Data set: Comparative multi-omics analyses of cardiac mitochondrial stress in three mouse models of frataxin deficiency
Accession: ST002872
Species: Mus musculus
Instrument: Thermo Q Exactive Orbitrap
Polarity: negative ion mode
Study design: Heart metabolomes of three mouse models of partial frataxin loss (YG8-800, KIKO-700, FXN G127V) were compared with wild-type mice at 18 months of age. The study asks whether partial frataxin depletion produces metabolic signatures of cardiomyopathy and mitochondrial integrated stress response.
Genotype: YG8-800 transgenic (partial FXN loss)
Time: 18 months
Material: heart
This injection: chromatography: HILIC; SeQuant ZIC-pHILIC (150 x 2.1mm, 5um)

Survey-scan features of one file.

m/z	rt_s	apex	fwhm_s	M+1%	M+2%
285.045	563	3.7e4	16	-	-
450.127	563	3.3e4	12	-	-
343.025	563	3.0e4	12	-	-
244.067	564	3.0e5	15	9	-
241.093	564	8.5e4	15	-	-
271.105	564	6.2e4	73	-	-
199.097	564	2.6e4	115	-	-
171.066	565	2.5e5	13	10	-
168.033	565	4.3e4	9	-	-
387.026	567	5.8e4	42	-	-
174.955	567	5.2e4	30	-	-
127.076	567	3.5e4	19	-	-
245.043	567	3.1e4	17	-	-
352.104	568	1.1e5	44	14	-
205.083	568	9.8e4	9	-	-
286.912	568	7.7e4	28	-	-
173.957	568	7.5e4	28	-	-
263.012	568	6.0e4	44	-	-
154.947	568	5.7e4	30	-	-
173.057	568	5.1e4	12	-	-
204.970	568	4.4e4	40	-	-
328.984	568	4.3e4	21	-	-
177.032	568	2.8e4	45	-	-
130.957	568	2.4e4	42	-	-
175.072	569	1.4e5	11	-	-
383.114	569	8.6e4	13	-	-
118.969	569	7.4e4	50	-	-
124.007	569	5.4e4	15	-	-
447.034	569	3.5e4	42	-	-
330.060	569	2.3e4	39	-	-
116.972	571	2.2e5	49	-	-
232.979	571	1.5e5	33	-	-
263.031	571	4.7e4	11	-	-
345.015	571	4.1e4	25	-	-
434.108	571	3.7e4	42	-	-
232.924	572	7.1e4	26	-	-
209.934	572	4.4e4	33	-	-
139.040	572	2.9e4	96	-	-
218.031	572	2.6e4	34	-	-
236.953	572	2.4e4	22	-	-
235.953	573	2.4e5	43	-	-
134.895	573	1.8e5	30	-	-
210.931	573	1.6e5	34	-	-
272.883	573	1.5e5	17	-	-
195.906	573	1.5e5	19	-	-
246.981	573	7.7e4	43	-	-
313.931	573	7.1e4	22	-	-
149.986	573	4.6e4	78	-	-
192.911	573	4.6e4	18	-	-
288.909	573	3.7e4	29	-	-
117.929	575	7.7e4	25	-	-
136.891	575	7.4e4	27	-	-
246.041	575	4.7e4	9	-	-
196.903	575	3.9e4	19	-	-
273.883	575	3.2e4	16	-	-
164.039	576	2.0e5	12	-	-
305.023	576	1.2e5	47	-	-
152.996	576	7.2e4	16	-	-
196.028	576	5.9e4	17	-	-
213.186	576	3.1e4	108	-	-
223.020	577	2.8e5	48	8	-
198.975	577	3.4e4	20	-	-
193.024	577	3.3e4	21	-	-
280.978	577	3.1e4	25	-	-
248.057	577	2.5e4	17	-	-
128.010	579	5.0e4	28	-	-
344.102	579	4.4e4	11	-	-
177.048	579	2.8e4	103	-	-
140.986	580	1.2e5	22	-	-
204.088	580	8.6e4	11	-	-
275.054	580	5.7e4	13	-	-
215.021	580	3.5e4	8	-	-
321.080	580	3.4e4	10	-	-
212.979	580	2.5e4	100	-	-
302.073	580	2.3e4	12	-	-
376.071	581	5.9e4	7	-	-
234.047	581	5.6e4	9	-	-
146.082	581	4.3e4	11	-	-
455.097	581	3.0e4	13	-	-
316.050	581	2.7e4	6	-	-
162.031	581	2.7e4	87	-	-
261.059	581	2.7e4	9	-	-
294.068	582	1.6e5	9	-	-
806.131	582	8.0e4	10	41	-
118.918	582	6.7e4	35	-	-
278.981	582	4.6e4	12	-	-
270.024	582	3.6e4	6	-	-
354.077	582	3.5e4	6	-	-
447.120	582	2.9e4	5	-	-
423.153	582	2.8e4	6	-	-
329.109	582	2.5e4	5	-	-
365.116	584	1.1e5	7	-	-
312.130	584	9.6e4	10	-	-
190.018	584	9.4e4	12	-	-
937.201	584	4.6e4	7	-	-
305.095	584	4.5e4	6	-	-
232.094	584	3.8e4	9	-	-
217.108	584	3.7e4	10	-	-
228.039	584	3.6e4	15	-	-
272.074	584	3.6e4	24	-	-
